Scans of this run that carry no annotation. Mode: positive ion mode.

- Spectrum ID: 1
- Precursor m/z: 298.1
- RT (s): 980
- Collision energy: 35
(136.2;9999)
(163.1;694)
(253.1;510)

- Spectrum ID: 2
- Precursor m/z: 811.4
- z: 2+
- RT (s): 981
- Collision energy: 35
(665.8;556)
(666.5;1664)
(680.2;4829)
(680.9;1716)
(723.0;1622)
(728.5;622)
(736.8;9999)
(737.5;2614)
(788.5;2153)
(793.5;812)
(1066.6;643)
(1164.5;843)
(1165.5;1775)
(1166.5;655)
(1222.6;826)

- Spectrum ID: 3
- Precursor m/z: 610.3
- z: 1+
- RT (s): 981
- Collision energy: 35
(195.2;1699)
(196.2;556)
(236.3;684)
(365.2;729)
(366.3;1045)
(368.2;579)
(369.2;980)
(397.2;5317)
(398.2;9999)
(436.2;655)
(437.2;1300)
(448.2;5556)
(449.2;9940)
(577.3;486)
(578.3;3193)
(592.2;401)
(593.2;449)

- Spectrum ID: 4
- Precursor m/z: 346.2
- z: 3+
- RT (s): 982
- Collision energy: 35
(298.0;958)
(307.3;748)
(313.2;497)
(331.0;5429)
(437.1;436)
(446.3;2416)
(460.3;3398)
(469.3;9999)

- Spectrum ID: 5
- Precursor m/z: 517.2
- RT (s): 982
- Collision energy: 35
(205.3;704)
(223.2;7719)
(241.3;947)
(282.9;412)
(289.1;442)
(355.2;1180)
(370.1;554)
(385.1;9999)
(427.3;980)
(432.2;454)
(436.5;703)
(437.2;432)
(442.1;456)
(445.6;878)
(450.2;773)
(456.3;448)
(459.1;859)
(471.6;446)
(493.3;443)
(499.3;724)
(508.8;405)

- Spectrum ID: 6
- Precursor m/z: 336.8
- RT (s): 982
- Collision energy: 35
(288.7;1420)
(298.0;1538)
(303.9;914)
(312.4;446)
(315.4;1503)
(321.6;9999)

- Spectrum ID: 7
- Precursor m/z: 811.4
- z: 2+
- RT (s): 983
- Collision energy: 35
(666.2;1662)
(680.3;5405)
(680.9;1612)
(722.7;1032)
(723.4;579)
(727.9;429)
(736.4;2154)
(737.0;9999)
(788.5;2428)
(793.6;1210)
(802.2;441)
(995.3;439)
(1065.5;618)
(1066.4;832)
(1164.3;748)
(1165.6;1673)
(1166.6;626)
(1222.6;854)

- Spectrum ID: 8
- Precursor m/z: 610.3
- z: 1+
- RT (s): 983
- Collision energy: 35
(195.2;1643)
(196.2;413)
(236.2;629)
(237.2;508)
(365.2;781)
(366.2;1122)
(368.2;800)
(369.2;801)
(397.2;6230)
(398.2;9970)
(436.2;1104)
(437.2;1199)
(448.2;6005)
(449.3;9999)
(577.3;737)
(578.3;3413)
(592.2;438)

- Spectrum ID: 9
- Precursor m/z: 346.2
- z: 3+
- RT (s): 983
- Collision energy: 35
(297.9;874)
(307.3;886)
(313.2;543)
(331.0;4650)
(446.4;2707)
(460.4;3491)
(469.4;9999)

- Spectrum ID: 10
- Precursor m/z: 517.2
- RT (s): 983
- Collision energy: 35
(183.1;611)
(205.2;843)
(223.3;6606)
(241.2;485)
(384.6;1122)
(385.2;9999)
(477.7;460)
(499.1;1032)

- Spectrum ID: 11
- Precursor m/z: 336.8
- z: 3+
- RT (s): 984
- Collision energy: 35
(288.7;1290)
(297.9;980)
(304.0;1410)
(315.8;1495)
(321.6;8876)
(327.5;696)
(396.6;455)
(418.5;424)
(423.4;564)
(432.2;2722)
(432.8;1102)
(446.3;3745)
(455.3;9999)
(460.4;807)
(469.5;4841)

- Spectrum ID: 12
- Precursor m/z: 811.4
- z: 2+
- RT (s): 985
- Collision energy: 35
(666.5;1738)
(679.7;1202)
(680.4;5971)
(681.4;513)
(722.8;1431)
(723.5;477)
(728.1;485)
(736.8;9999)
(737.5;3330)
(788.5;2406)
(793.7;821)
(1066.4;739)
(1164.7;981)
(1165.5;1828)
(1166.5;695)
(1222.6;823)

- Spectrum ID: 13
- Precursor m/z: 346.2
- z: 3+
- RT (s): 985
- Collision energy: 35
(297.9;1110)
(307.4;860)
(313.2;566)
(331.0;5268)
(446.4;2824)
(460.2;2673)
(460.8;1080)
(469.3;9999)

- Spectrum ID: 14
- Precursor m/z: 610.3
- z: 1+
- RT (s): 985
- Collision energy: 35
(195.2;1583)
(196.1;579)
(236.2;815)
(365.2;926)
(366.3;1227)
(368.2;690)
(369.3;1200)
(397.2;5600)
(398.2;9784)
(436.2;915)
(437.2;1357)
(448.1;6230)
(449.1;9999)
(577.3;688)
(578.3;3325)
(592.2;576)

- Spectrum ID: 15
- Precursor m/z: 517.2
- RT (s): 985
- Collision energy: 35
(223.2;6845)
(241.2;535)
(308.5;406)
(385.1;9999)
(459.2;839)
(494.7;539)
(499.1;962)
(502.3;538)

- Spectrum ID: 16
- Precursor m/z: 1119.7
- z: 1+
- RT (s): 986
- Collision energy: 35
(1101.4;9999)

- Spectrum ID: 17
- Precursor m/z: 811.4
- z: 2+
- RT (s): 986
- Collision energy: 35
(666.2;1640)
(680.2;5195)
(681.0;1361)
(722.7;1169)
(723.5;447)
(728.1;742)
(736.7;9999)
(737.5;3098)
(788.4;2230)
(793.2;553)
(794.0;743)
(995.4;469)
(1065.4;517)
(1066.5;544)
(1164.4;724)
(1165.4;2099)
(1166.5;640)
(1221.7;465)
(1222.6;661)

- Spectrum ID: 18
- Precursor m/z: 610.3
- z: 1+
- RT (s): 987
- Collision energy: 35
(195.1;1597)
(196.1;695)
(236.2;782)
(237.2;404)
(365.2;1003)
(366.2;1564)
(368.2;677)
(369.2;866)
(397.3;6821)
(398.3;9999)
(436.3;1070)
(437.2;1078)
(448.2;7441)
(449.2;9940)
(577.2;652)
(578.2;3610)

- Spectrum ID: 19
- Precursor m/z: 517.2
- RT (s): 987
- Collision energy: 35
(183.3;422)
(223.2;4882)
(241.2;403)
(337.2;419)
(349.3;440)
(355.0;415)
(385.2;9999)
(445.4;495)
(462.8;547)
(468.3;404)
(499.5;478)
(508.4;571)

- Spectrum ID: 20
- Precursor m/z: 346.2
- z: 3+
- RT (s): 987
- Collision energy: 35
(298.0;939)
(307.3;879)
(313.3;556)
(330.9;5258)
(446.3;2815)
(460.3;3513)
(469.4;9999)

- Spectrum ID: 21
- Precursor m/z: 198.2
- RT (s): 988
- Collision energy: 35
(69.2;4797)
(72.3;1625)
(79.3;2590)
(81.2;5390)
(83.3;9242)
(93.3;4431)
(95.2;4697)
(97.2;9999)
(100.1;3833)
(107.3;6083)
(111.3;3615)
(114.2;3274)
(121.2;5165)
(125.2;2001)
(128.2;3200)
(135.3;1703)
(138.9;1725)
(180.3;2800)
(181.2;1546)

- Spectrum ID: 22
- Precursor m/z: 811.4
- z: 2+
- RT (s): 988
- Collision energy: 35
(666.2;995)
(680.2;4353)
(680.9;1222)
(722.8;970)
(723.5;431)
(736.9;9999)
(788.6;1905)
(793.5;685)
(1065.4;461)
(1066.4;677)
(1164.5;790)
(1165.5;1459)
(1166.6;491)
(1221.7;469)
(1222.6;617)

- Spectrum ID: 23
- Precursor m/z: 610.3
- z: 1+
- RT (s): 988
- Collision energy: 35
(195.2;2120)
(196.2;497)
(236.2;1005)
(237.3;417)
(365.2;1233)
(366.2;1493)
(368.2;944)
(369.3;726)
(397.2;9076)
(398.2;9604)
(436.2;1348)
(437.2;933)
(448.2;9999)
(449.3;8642)
(577.2;1329)
(578.2;3386)
(592.3;496)

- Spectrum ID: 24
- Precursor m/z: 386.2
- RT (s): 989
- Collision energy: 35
(145.3;1564)
(206.2;1556)
(224.0;2988)
(236.0;1714)
(236.9;2019)
(259.0;2531)
(293.0;1378)
(294.4;3842)
(295.1;9999)
(304.0;967)
(305.7;2763)
(315.3;1377)
(325.7;1120)
(329.2;1202)
(332.5;2756)
(350.1;1164)
(351.3;1451)
(358.3;2030)
(368.2;8149)
(371.8;1460)
(377.3;8261)
(378.2;1140)

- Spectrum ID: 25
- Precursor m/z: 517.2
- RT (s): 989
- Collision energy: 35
(163.9;661)
(183.3;838)
(187.2;903)
(223.3;7538)
(354.6;1293)
(367.4;1467)
(385.2;9999)
(422.1;3894)
(427.3;2256)
(429.5;1194)
(436.6;1763)
(442.2;1461)
(451.7;849)
(459.2;695)
(472.2;1135)
(473.0;2110)
(485.6;684)
(489.9;1763)
(498.8;3098)
(499.8;773)
(505.8;906)
(508.2;1804)

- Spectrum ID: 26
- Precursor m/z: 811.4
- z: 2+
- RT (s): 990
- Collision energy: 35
(666.2;1216)
(666.9;465)
(680.2;4604)
(680.9;1390)
(723.1;1037)
(728.1;621)
(736.9;9999)
(737.9;489)
(788.2;1543)
(788.9;868)
(793.7;732)
(995.5;549)
(1066.5;688)
(1164.7;720)
(1165.6;1504)
(1222.5;846)

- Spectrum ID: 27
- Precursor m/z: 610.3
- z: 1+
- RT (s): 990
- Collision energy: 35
(195.1;1680)
(196.1;612)
(236.3;677)
(365.1;537)
(366.2;1216)
(368.2;598)
(369.2;808)
(397.2;4895)
(398.2;9101)
(436.2;550)
(437.2;853)
(448.2;5346)
(449.2;9999)
(530.9;479)
(577.4;521)
(578.4;3310)

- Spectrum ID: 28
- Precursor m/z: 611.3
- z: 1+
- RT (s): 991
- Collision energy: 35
(195.1;1285)
(196.3;771)
(197.2;532)
(236.2;629)
(237.3;479)
(366.2;1141)
(367.3;982)
(369.0;751)
(370.3;862)
(397.1;3581)
(398.2;6479)
(399.2;9999)
(436.3;509)
(437.2;1094)
(438.2;1721)
(448.2;2578)
(449.2;7631)
(450.2;9237)
(578.4;844)
(579.3;4260)
(593.1;768)

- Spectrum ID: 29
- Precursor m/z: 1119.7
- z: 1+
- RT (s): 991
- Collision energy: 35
(610.2;8525)
(626.1;9999)
(939.5;4790)

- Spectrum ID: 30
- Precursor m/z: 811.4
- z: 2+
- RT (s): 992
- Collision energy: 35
(666.1;1124)
(666.9;641)
(680.2;4987)
(680.9;1976)
(722.9;1693)
(728.2;555)
(736.8;9999)
(737.5;3020)
(788.3;1312)
(788.9;481)
(793.6;1268)
(1065.6;460)
(1066.5;932)
(1164.4;792)
(1165.5;1971)
(1166.5;541)
(1222.5;747)

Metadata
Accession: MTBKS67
